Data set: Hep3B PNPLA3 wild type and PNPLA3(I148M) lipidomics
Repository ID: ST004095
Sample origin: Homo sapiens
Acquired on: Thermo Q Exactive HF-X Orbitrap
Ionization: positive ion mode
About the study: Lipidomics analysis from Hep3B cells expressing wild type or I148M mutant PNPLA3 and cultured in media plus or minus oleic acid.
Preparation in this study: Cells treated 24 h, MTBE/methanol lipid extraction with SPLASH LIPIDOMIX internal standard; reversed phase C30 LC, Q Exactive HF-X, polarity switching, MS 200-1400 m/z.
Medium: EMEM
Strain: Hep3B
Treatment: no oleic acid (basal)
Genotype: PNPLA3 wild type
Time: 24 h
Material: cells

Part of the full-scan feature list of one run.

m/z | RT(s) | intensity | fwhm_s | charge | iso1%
685.5180 | 929 | 6.1e5 | 11 | 1 | 56
1134.7874 | 930 | 2.9e6 | 7 | 1 | 69
946.7189 | 930 | 2.5e6 | 7 | 1 | 59
669.5429 | 930 | 1.9e6 | 9 | 1 | 44
664.5875 | 930 | 1.6e6 | 8 | - | -
867.6663 | 930 | 7.9e5 | 31 | - | -
1151.8141 | 930 | 6.4e5 | 7 | 1 | 74
1265.8461 | 931 | 6.2e6 | 6 | 1 | 79
642.5794 | 931 | 5.8e6 | 6 | 1 | 38
620.5977 | 931 | 5.7e6 | 6 | 1 | 38
602.5871 | 931 | 5.5e6 | 6 | 1 | 39
664.6353 | 931 | 1.7e6 | 6 | - | -
772.6208 | 931 | 1.6e6 | 18 | - | -
1282.8730 | 931 | 1.1e6 | 6 | 1 | 84
1287.8275 | 931 | 1.0e6 | 6 | 1 | 79
1325.8675 | 931 | 9.7e5 | 7 | 1 | 80
634.6128 | 931 | 8.3e5 | 6 | 1 | 44
796.6686 | 931 | 8.2e5 | 6 | 1 | 38
658.5536 | 931 | 5.9e5 | 6 | 1 | 43
600.5697 | 933 | 7.1e5 | 7 | 1 | 53
1368.3830 | 934 | 7.3e6 | 6 | - | -
578.5872 | 934 | 4.2e6 | 6 | 1 | 40
1396.3955 | 934 | 1.6e6 | 6 | 1 | 122
1395.3936 | 934 | 1.0e6 | 6 | - | -
605.5114 | 934 | 6.8e5 | 7 | 1 | 50
892.6507 | 934 | 6.8e5 | 7 | 1 | 54
739.5731 | 935 | 6.4e5 | 36 | - | -
217.1046 | 935 | 6.1e5 | 28 | - | -
594.5818 | 935 | 6.4e6 | 7 | 1 | 42
638.5718 | 935 | 2.7e6 | 6 | - | -
638.6187 | 935 | 1.4e6 | 7 | 1 | 44
747.6795 | 935 | 5.9e5 | 12 | - | -
760.6925 | 935 | 5.9e5 | 11 | 1 | 49
341.3050 | 935 | 5.8e5 | 8 | - | -
576.5713 | 936 | 6.6e6 | 7 | 1 | 39
616.5638 | 936 | 5.5e6 | 7 | 1 | 38
643.5270 | 936 | 3.8e6 | 7 | 1 | 43
659.5000 | 936 | 1.3e6 | 6 | 1 | 45
632.5350 | 936 | 7.0e5 | 7 | 1 | 50
947.2856 | 936 | 6.2e5 | 5 | 1 | 95
907.3654 | 936 | 5.9e5 | 5 | 1 | 79
724.6052 | 937 | 2.3e6 | 34 | - | -
631.5268 | 937 | 7.6e5 | 8 | - | -
822.6364 | 938 | 1.6e6 | 19 | - | -
647.4588 | 938 | 1.5e6 | 9 | 1 | 51
1054.7076 | 940 | 6.3e5 | 5 | 1 | 56
690.6504 | 941 | 7.0e6 | 5 | 1 | 42
669.6290 | 941 | 5.4e6 | 11 | 1 | 49
713.6650 | 941 | 1.8e6 | 11 | 1 | 37
972.7333 | 941 | 1.2e6 | 7 | 1 | 75
771.6377 | 941 | 1.1e6 | 7 | - | -
691.6109 | 941 | 8.6e5 | 13 | 1 | 51
714.6866 | 941 | 5.9e5 | 3 | - | -
686.6560 | 942 | 4.4e6 | 11 | 1 | 54
684.5690 | 942 | 2.8e6 | 6 | 1 | 41
1314.2014 | 942 | 2.0e6 | 5 | 1 | 107
874.6304 | 942 | 1.3e6 | 6 | 1 | 50
610.5918 | 942 | 9.7e5 | 5 | - | -
848.6528 | 943 | 4.4e6 | 18 | 1 | 53
649.6605 | 943 | 2.1e6 | 12 | 1 | 49
214.3422 | 943 | 8.1e5 | 19 | - | -
1263.1731 | 943 | 6.8e5 | 4 | - | -
652.6240 | 943 | 6.3e5 | 13 | - | -
792.6708 | 943 | 6.5e6 | 6 | 1 | 53
821.6500 | 943 | 1.5e6 | 17 | - | -
540.4470 | 943 | 1.2e6 | 289 | - | -
1481.2747 | 943 | 9.0e5 | 5 | 1 | 92
608.5975 | 943 | 6.7e5 | 6 | - | -
808.5827 | 943 | 6.3e5 | 38 | 1 | 45
594.5818 | 944 | 5.4e6 | 6 | - | -
576.5711 | 944 | 5.2e6 | 6 | - | -
748.6213 | 944 | 4.0e6 | 18 | 1 | 45
903.6537 | 944 | 1.3e6 | 14 | - | -
823.6393 | 944 | 9.3e5 | 17 | - | -
1204.3136 | 944 | 9.2e5 | 4 | 1 | 110
857.7199 | 944 | 9.1e5 | 10 | 1 | 64
775.6403 | 944 | 8.8e5 | 18 | - | -
730.6874 | 944 | 8.7e5 | 11 | - | -
671.6362 | 944 | 8.7e5 | 11 | - | -
468.3895 | 944 | 7.2e5 | 315 | - | -
203.4232 | 944 | 5.8e5 | 13 | - | -
526.4313 | 945 | 1.9e6 | 408 | 1 | 38
814.7589 | 945 | 1.6e6 | 12 | - | -
916.6774 | 945 | 1.1e6 | 16 | - | -
897.6353 | 945 | 9.0e5 | 14 | - | -
795.6739 | 945 | 9.0e5 | 13 | 1 | 52
971.6406 | 945 | 7.8e5 | 11 | 1 | 63
1645.3396 | 945 | 7.1e5 | 5 | 1 | 120
798.5986 | 945 | 6.9e5 | 8 | - | -
729.6903 | 945 | 6.8e5 | 8 | - | -
825.1738 | 945 | 6.6e5 | 7 | - | -
578.5811 | 945 | 5.7e5 | 3 | - | -
852.6420 | 946 | 2.0e6 | 13 | 1 | 38
807.9346 | 946 | 1.1e6 | 14 | - | -
833.1592 | 946 | 9.1e5 | 9 | - | -
774.6381 | 947 | 1.8e6 | 22 | - | -
1626.3635 | 947 | 1.5e6 | 8 | 1 | 83
628.4994 | 947 | 1.2e6 | 292 | - | -
819.6931 | 947 | 1.1e6 | 12 | 1 | 58
813.5673 | 947 | 1.0e6 | 10 | - | -
